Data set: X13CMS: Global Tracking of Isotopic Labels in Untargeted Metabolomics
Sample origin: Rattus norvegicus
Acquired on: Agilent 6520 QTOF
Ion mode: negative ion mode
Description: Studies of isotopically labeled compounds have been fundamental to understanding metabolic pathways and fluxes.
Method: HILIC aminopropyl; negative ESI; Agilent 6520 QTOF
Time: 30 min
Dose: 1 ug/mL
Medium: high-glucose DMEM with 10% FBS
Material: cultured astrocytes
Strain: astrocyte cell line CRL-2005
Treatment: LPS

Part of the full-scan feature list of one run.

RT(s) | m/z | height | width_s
1392 | 220.021 | 1.1e4 | 7
1392 | 219.010 | 8.1e3 | 6
1393 | 224.020 | 8.6e3 | 10
1395 | 285.114 | 5.4e3 | 28
1396 | 269.085 | 5.3e3 | 20
1397 | 275.106 | 9.0e3 | 18
1397 | 266.074 | 5.6e3 | 22
1397 | 112.896 | 3.7e3 | 14
1397 | 145.061 | 3.7e3 | 101
1397 | 203.041 | 3.7e3 | 12
1397 | 134.941 | 3.6e3 | 19
1398 | 60.018 | 4.1e3 | 32
1399 | 231.063 | 6.2e3 | 34
1399 | 158.990 | 6.1e3 | 22
1399 | 385.162 | 3.4e3 | 14
1399 | 223.022 | 3.3e3 | 8
1399 | 255.104 | 2.4e3 | 11
1400 | 104.036 | 3.8e3 | 60
1400 | 158.005 | 3.5e3 | 13
1400 | 132.946 | 8.2e3 | 21
1400 | 118.965 | 6.6e3 | 19
1400 | 315.109 | 6.0e3 | 18
1400 | 155.000 | 5.1e3 | 38
1400 | 300.109 | 3.4e3 | 19
1402 | 142.020 | 4.9e3 | 22
1403 | 174.105 | 5.3e3 | 39
1404 | 224.990 | 6.1e3 | 30
1404 | 209.002 | 3.7e3 | 26
1405 | 160.021 | 3.6e3 | 36
1406 | 131.082 | 4.6e3 | 47
1406 | 215.048 | 2.4e3 | 14
1407 | 240.047 | 3.8e3 | 43
1407 | 284.893 | 2.9e3 | 13
1410 | 308.945 | 3.7e3 | 38
1411 | 240.966 | 3.5e3 | 22
1411 | 268.915 | 2.5e3 | 18
1411 | 262.973 | 2.4e3 | 12
1412 | 158.009 | 3.3e3 | 30
1413 | 210.960 | 4.6e3 | 42
1414 | 194.986 | 4.3e3 | 53
1414 | 292.967 | 3.5e3 | 25
1414 | 324.922 | 2.6e3 | 14
1416 | 268.910 | 2.5e3 | 11
1417 | 241.090 | 1.0e4 | 56
1418 | 239.101 | 2.7e3 | 39
1418 | 324.925 | 2.5e3 | 6
1418 | 352.876 | 2.3e3 | 25
1419 | 294.921 | 4.8e3 | 45
1419 | 378.890 | 2.7e3 | 12
1419 | 416.102 | 2.6e3 | 49
1419 | 175.041 | 2.5e3 | 41
1420 | 137.035 | 3.8e3 | 54
1421 | 262.973 | 2.4e3 | 34
1422 | 120.927 | 8.8e3 | 58
1423 | 378.883 | 2.8e3 | 15
1423 | 310.895 | 2.7e3 | 41
1424 | 186.918 | 2.4e3 | 51
1425 | 362.907 | 3.3e3 | 51
1425 | 238.022 | 2.9e3 | 56
1426 | 240.964 | 3.1e3 | 22
1427 | 325.050 | 2.9e3 | 58
1428 | 340.871 | 2.3e3 | 17
1429 | 278.946 | 4.8e3 | 48
1429 | 256.903 | 2.4e3 | 47
1430 | 336.880 | 2.7e3 | 13
1430 | 100.964 | 2.7e3 | 65
1431 | 222.048 | 5.1e3 | 60
1431 | 84.991 | 4.0e3 | 65
1431 | 286.856 | 2.9e3 | 21
1433 | 254.905 | 5.2e3 | 49
1434 | 341.024 | 2.5e3 | 52
1435 | 378.880 | 2.9e3 | 19
1436 | 270.880 | 6.3e3 | 48
1436 | 272.876 | 2.9e3 | 46
1437 | 236.937 | 2.7e3 | 42
1439 | 212.920 | 5.5e3 | 45
1439 | 338.868 | 4.5e3 | 45
1439 | 301.235 | 4.3e3 | 86
1439 | 282.906 | 2.9e3 | 31
1441 | 286.853 | 3.1e3 | 21
1441 | 422.831 | 2.6e3 | 30
1441 | 231.070 | 2.4e3 | 16
1442 | 354.843 | 3.7e3 | 44
1443 | 189.039 | 8.5e3 | 41
1443 | 380.848 | 3.2e3 | 37
1443 | 506.792 | 2.5e3 | 22
1444 | 532.795 | 2.5e3 | 24
1445 | 364.868 | 7.4e3 | 29
1445 | 296.883 | 7.3e3 | 38
1445 | 516.818 | 3.1e3 | 37
1446 | 180.972 | 9.6e3 | 43
1446 | 348.893 | 8.1e3 | 33
1446 | 193.054 | 2.9e3 | 57
1446 | 322.892 | 2.5e3 | 38
1446 | 329.266 | 2.4e3 | 75
1447 | 448.833 | 3.4e3 | 33
1447 | 500.841 | 3.0e3 | 30
1447 | 366.868 | 2.3e3 | 32
1448 | 113.988 | 4.8e3 | 51
1448 | 332.919 | 4.7e3 | 36
1448 | 88.040 | 2.4e3 | 29
1448 | 404.860 | 2.4e3 | 30
1448 | 378.878 | 2.3e3 | 15
1449 | 252.913 | 3.5e3 | 41
1449 | 386.024 | 2.9e3 | 18
1450 | 140.985 | 4.1e3 | 10
1450 | 397.131 | 3.3e3 | 48
1450 | 386.020 | 2.7e3 | 22
1451 | 370.051 | 4.9e3 | 19
1451 | 416.880 | 2.9e3 | 36
1451 | 381.155 | 2.8e3 | 45
1452 | 248.959 | 7.0e3 | 38
1452 | 432.855 | 4.6e3 | 29
1452 | 336.875 | 3.3e3 | 32
1452 | 320.899 | 3.0e3 | 37
1453 | 116.071 | 4.6e3 | 138
1454 | 91.004 | 5.5e3 | 41
1455 | 352.130 | 3.8e3 | 32
1456 | 368.104 | 5.3e3 | 32
1456 | 191.101 | 4.3e3 | 38
1457 | 369.124 | 3.7e3 | 19
1457 | 415.954 | 2.5e3 | 17
1458 | 385.101 | 3.3e3 | 16
1458 | 515.892 | 2.8e3 | 10
1459 | 431.929 | 5.1e3 | 12
1459 | 447.906 | 4.9e3 | 13
1459 | 379.919 | 3.8e3 | 9
1460 | 363.943 | 8.0e3 | 14
1460 | 295.957 | 5.3e3 | 15
1461 | 264.008 | 7.2e3 | 16
1461 | 347.969 | 6.7e3 | 13
1461 | 530.940 | 3.6e3 | 9
1461 | 187.990 | 5.6e3 | 33
1461 | 146.046 | 2.5e3 | 28
1461 | 218.004 | 2.4e3 | 28
1461 | 331.994 | 2.3e3 | 12
1462 | 279.982 | 8.3e3 | 18
1462 | 446.979 | 6.1e3 | 17
1462 | 256.021 | 6.1e3 | 38
1462 | 203.964 | 4.9e3 | 32
1462 | 431.005 | 4.7e3 | 12
1462 | 514.965 | 3.6e3 | 13
1462 | 462.955 | 3.2e3 | 17
1462 | 278.949 | 2.8e3 | 9
1463 | 201.967 | 1.1e4 | 30
1463 | 233.977 | 4.0e3 | 28
1463 | 317.938 | 3.0e3 | 16
1463 | 368.963 | 2.8e3 | 14
1463 | 302.143 | 2.8e3 | 30
1464 | 363.018 | 7.7e3 | 23
1465 | 378.993 | 6.0e3 | 23
1465 | 352.989 | 3.3e3 | 11
1465 | 308.939 | 2.5e3 | 11
1465 | 451.140 | 2.4e3 | 17
1465 | 241.084 | 2.3e3 | 5
1466 | 347.044 | 4.8e3 | 26
1466 | 514.040 | 3.2e3 | 18
1466 | 305.083 | 3.0e3 | 32
1466 | 445.944 | 2.6e3 | 25
1466 | 292.963 | 2.5e3 | 54
1466 | 324.127 | 2.4e3 | 41
1467 | 240.047 | 1.0e4 | 38
1467 | 446.053 | 1.0e4 | 22
1467 | 530.012 | 3.8e3 | 25
1467 | 447.048 | 2.6e3 | 24
1468 | 130.040 | 7.8e3 | 34
1468 | 462.026 | 7.3e3 | 22
1468 | 430.080 | 4.4e3 | 24
1468 | 613.046 | 3.6e3 | 17
1468 | 361.982 | 3.4e3 | 31
1469 | 144.974 | 4.9e3 | 62
1469 | 597.074 | 3.1e3 | 20
1470 | 293.997 | 5.7e3 | 33
1470 | 150.016 | 5.5e3 | 40
1470 | 354.120 | 3.0e3 | 35
1470 | 542.993 | 2.5e3 | 18
1472 | 317.013 | 3.1e3 | 30
1472 | 445.018 | 3.0e3 | 24
1472 | 308.094 | 2.7e3 | 37
1472 | 321.055 | 2.6e3 | 30
1473 | 144.065 | 4.7e3 | 36
1473 | 352.982 | 3.2e3 | 4
1474 | 297.032 | 6.1e3 | 26
1474 | 391.975 | 5.3e3 | 33
1474 | 460.993 | 4.6e3 | 22
1475 | 224.021 | 4.5e3 | 45
1475 | 278.024 | 4.2e3 | 36
1475 | 393.001 | 3.4e3 | 27
1475 | 558.969 | 2.5e3 | 22
1476 | 377.030 | 4.9e3 | 19
1476 | 165.991 | 4.4e3 | 37
1476 | 375.999 | 4.4e3 | 33
1476 | 308.090 | 2.7e3 | 11
1476 | 368.964 | 2.4e3 | 15
1476 | 361.058 | 2.9e3 | 29
1476 | 143.978 | 2.3e3 | 59
1477 | 340.104 | 6.9e3 | 38
1477 | 309.975 | 3.2e3 | 30
1477 | 407.957 | 2.9e3 | 30
1478 | 308.013 | 7.8e3 | 36
1478 | 292.039 | 6.2e3 | 37
1478 | 323.987 | 4.4e3 | 35
1478 | 475.007 | 3.7e3 | 23
1479 | 314.118 | 3.5e3 | 27
1479 | 459.960 | 2.4e3 | 23
1479 | 308.939 | 2.4e3 | 9
1480 | 490.976 | 2.4e3 | 22
1481 | 489.956 | 2.9e3 | 34
1481 | 421.963 | 2.9e3 | 34
1482 | 405.989 | 6.3e3 | 36
1482 | 390.015 | 4.8e3 | 37
1482 | 473.977 | 3.3e3 | 35
1482 | 459.032 | 2.7e3 | 26
1483 | 247.992 | 3.0e3 | 35
1486 | 211.043 | 6.6e3 | 37
1487 | 487.992 | 3.4e3 | 34
1488 | 316.113 | 3.0e3 | 41
1490 | 503.967 | 3.6e3 | 30
1491 | 683.265 | 2.5e3 | 91
1491 | 224.978 | 6.2e3 | 56
1491 | 256.084 | 2.6e3 | 31
1493 | 132.946 | 4.1e3 | 63
1493 | 240.968 | 2.7e3 | 8
1495 | 323.138 | 2.4e3 | 43
1496 | 294.960 | 3.5e3 | 114
1496 | 225.087 | 2.5e3 | 5
1497 | 118.968 | 2.7e3 | 70
1498 | 322.956 | 6.3e3 | 53
1499 | 172.973 | 2.3e3 | 12
1500 | 420.940 | 3.7e3 | 52
1500 | 256.088 | 2.5e3 | 11
1501 | 336.968 | 1.1e4 | 107
1501 | 352.943 | 5.0e3 | 60
1501 | 516.948 | 2.7e3 | 44
1501 | 240.951 | 2.4e3 | 8
1502 | 209.003 | 6.2e3 | 91
1503 | 116.972 | 8.3e3 | 77
1503 | 254.965 | 7.0e3 | 120
1503 | 306.979 | 6.2e3 | 58
1503 | 171.026 | 5.5e3 | 86
1505 | 402.997 | 4.7e3 | 168
1505 | 404.958 | 4.4e3 | 47
1505 | 291.005 | 3.3e3 | 86
1506 | 388.980 | 3.2e3 | 44
1506 | 227.199 | 2.4e3 | 25
1507 | 376.960 | 2.9e3 | 18
1509 | 500.973 | 2.5e3 | 136
1510 | 418.971 | 6.9e3 | 130
1510 | 434.945 | 5.2e3 | 73
1510 | 245.073 | 2.9e3 | 8
1512 | 255.103 | 2.8e3 | 83
1512 | 211.055 | 2.6e3 | 11
1513 | 338.953 | 2.6e3 | 11
1515 | 157.993 | 9.7e3 | 150
1515 | 296.120 | 5.3e3 | 39
1515 | 312.095 | 4.2e3 | 40
1515 | 172.966 | 2.5e3 | 9
1516 | 295.092 | 3.5e3 | 10
1516 | 75.009 | 2.5e3 | 37
1518 | 273.086 | 2.9e3 | 68
1518 | 491.037 | 2.4e3 | 14
1520 | 521.027 | 3.1e3 | 54
1521 | 192.958 | 2.8e3 | 11
1521 | 257.099 | 6.4e3 | 8
1521 | 146.045 | 6.0e3 | 38
1521 | 439.024 | 3.0e3 | 53
1522 | 295.088 | 3.5e3 | 4
1523 | 219.029 | 3.1e3 | 50
1523 | 270.097 | 2.5e3 | 39
1524 | 393.061 | 3.4e3 | 73
1524 | 401.266 | 3.1e3 | 71
1524 | 381.170 | 2.4e3 | 20
1525 | 409.041 | 3.0e3 | 26
1526 | 407.078 | 7.0e3 | 76
1527 | 166.061 | 2.6e3 | 52
1527 | 427.131 | 2.5e3 | 42
1528 | 411.159 | 5.2e3 | 48
1529 | 295.092 | 3.6e3 | 44
1529 | 311.062 | 3.4e3 | 56
1529 | 509.134 | 2.8e3 | 51
1529 | 497.245 | 2.6e3 | 22
1530 | 241.084 | 7.7e3 | 72
1530 | 423.051 | 7.4e3 | 68
1531 | 325.075 | 1.1e4 | 67
1531 | 228.102 | 7.0e3 | 73
1531 | 395.185 | 4.3e3 | 56
1532 | 341.049 | 4.8e3 | 65
1532 | 505.053 | 4.6e3 | 70
1532 | 397.147 | 2.7e3 | 36
1532 | 365.065 | 2.6e3 | 101
1533 | 257.099 | 7.0e3 | 20
1533 | 203.055 | 4.5e3 | 54
1533 | 314.182 | 4.1e3 | 42
1533 | 409.040 | 2.8e3 | 8
1533 | 497.251 | 2.6e3 | 17
1534 | 245.069 | 5.6e3 | 66
1534 | 493.160 | 3.2e3 | 47
1534 | 155.060 | 2.5e3 | 77
1535 | 256.091 | 2.5e3 | 23
1535 | 376.961 | 2.4e3 | 23
1535 | 481.268 | 2.4e3 | 56
1536 | 214.086 | 2.7e3 | 72
1536 | 201.026 | 2.3e3 | 9
1536 | 285.101 | 5.9e3 | 313
1537 | 371.181 | 8.6e3 | 84
1537 | 283.065 | 2.9e3 | 53
1537 | 330.164 | 2.8e3 | 40
1538 | 391.103 | 3.7e3 | 77
1538 | 489.078 | 3.2e3 | 82
1538 | 409.044 | 2.6e3 | 33
1539 | 309.102 | 9.3e3 | 82
1542 | 167.066 | 3.1e3 | 221
1543 | 267.091 | 2.5e3 | 127
1545 | 185.080 | 7.3e3 | 179
1548 | 441.231 | 2.9e3 | 59
1548 | 201.026 | 2.6e3 | 11
1548 | 201.059 | 2.4e3 | 11
1549 | 358.169 | 3.1e3 | 104
1550 | 331.177 | 5.0e3 | 142
1551 | 325.152 | 4.3e3 | 74
1551 | 909.313 | 2.9e3 | 38
1552 | 356.182 | 4.8e3 | 100
1552 | 277.119 | 2.4e3 | 123
1553 | 276.084 | 8.4e3 | 40
1553 | 172.962 | 2.6e3 | 9
1554 | 399.220 | 2.5e3 | 91
1555 | 376.960 | 2.7e3 | 112
1557 | 256.089 | 2.7e3 | 4
1562 | 357.167 | 1.2e4 | 116
1562 | 161.044 | 2.9e3 | 169
1562 | 283.062 | 2.5e3 | 7
1563 | 271.083 | 8.8e3 | 188
1563 | 257.105 | 5.5e3 | 10
1563 | 270.097 | 2.5e3 | 114
1564 | 257.067 | 5.9e3 | 8
1564 | 201.026 | 3.0e3 | 11
1565 | 143.022 | 5.8e3 | 117
1565 | 217.003 | 4.1e3 | 42
1566 | 173.055 | 2.5e3 | 43
1570 | 286.067 | 2.8e3 | 17
1570 | 270.096 | 2.5e3 | 37
1572 | 196.070 | 4.4e3 | 48
1574 | 201.032 | 3.6e3 | 10
1575 | 294.082 | 2.4e3 | 5
1576 | 192.068 | 3.5e3 | 156
1577 | 257.104 | 4.3e3 | 22
1577 | 314.060 | 3.4e3 | 40
1577 | 300.095 | 2.7e3 | 8
1578 | 325.155 | 4.1e3 | 83
1582 | 303.112 | 2.4e3 | 40
1583 | 211.061 | 2.9e3 | 145
1587 | 193.053 | 1.0e4 | 172
1587 | 305.021 | 7.0e3 | 179
1587 | 299.155 | 2.4e3 | 19
1590 | 343.150 | 2.5e3 | 65
1592 | 225.089 | 2.4e3 | 5
1592 | 300.098 | 2.4e3 | 8
1593 | 136.034 | 3.6e3 | 100
1595 | 360.983 | 2.6e3 | 9
1597 | 257.068 | 6.6e3 | 18
1597 | 278.983 | 3.4e3 | 190
1599 | 281.246 | 3.3e3 | 528
1603 | 263.010 | 2.9e3 | 61
1605 | 256.087 | 3.2e3 | 82
1610 | 286.064 | 2.7e3 | 8
1611 | 257.073 | 6.3e3 | 20
1611 | 299.010 | 2.4e3 | 38
1612 | 294.084 | 2.4e3 | 40
1612 | 300.104 | 2.3e3 | 6
1620 | 325.153 | 3.2e3 | 10
1621 | 257.069 | 7.0e3 | 49
1621 | 313.171 | 2.8e3 | 27
1621 | 343.149 | 2.5e3 | 41
1622 | 254.959 | 4.1e3 | 345
1625 | 156.003 | 2.7e3 | 100
1627 | 314.062 | 3.3e3 | 48
1628 | 209.002 | 2.6e3 | 38
1628 | 300.098 | 2.5e3 | 26
1630 | 360.984 | 2.6e3 | 30
1633 | 286.065 | 2.6e3 | 6
1635 | 294.960 | 2.6e3 | 71
1646 | 315.109 | 3.2e3 | 50
1651 | 203.022 | 2.5e3 | 16
1657 | 299.003 | 4.0e3 | 113
1657 | 309.101 | 2.3e3 | 16
1658 | 301.094 | 7.1e3 | 85
1658 | 257.066 | 6.1e3 | 8
1660 | 269.085 | 3.5e3 | 61
1661 | 263.008 | 3.0e3 | 87
1661 | 74.025 | 2.5e3 | 168
1662 | 275.105 | 5.3e3 | 61
1664 | 325.061 | 2.3e3 | 19
1666 | 203.025 | 2.5e3 | 7
1668 | 87.009 | 7.8e3 | 189
1670 | 179.052 | 7.5e3 | 187
1670 | 263.004 | 2.9e3 | 8
1671 | 157.057 | 6.2e3 | 9
1672 | 165.039 | 1.1e4 | 200
1673 | 203.020 | 2.6e3 | 12
1674 | 196.982 | 6.0e3 | 216
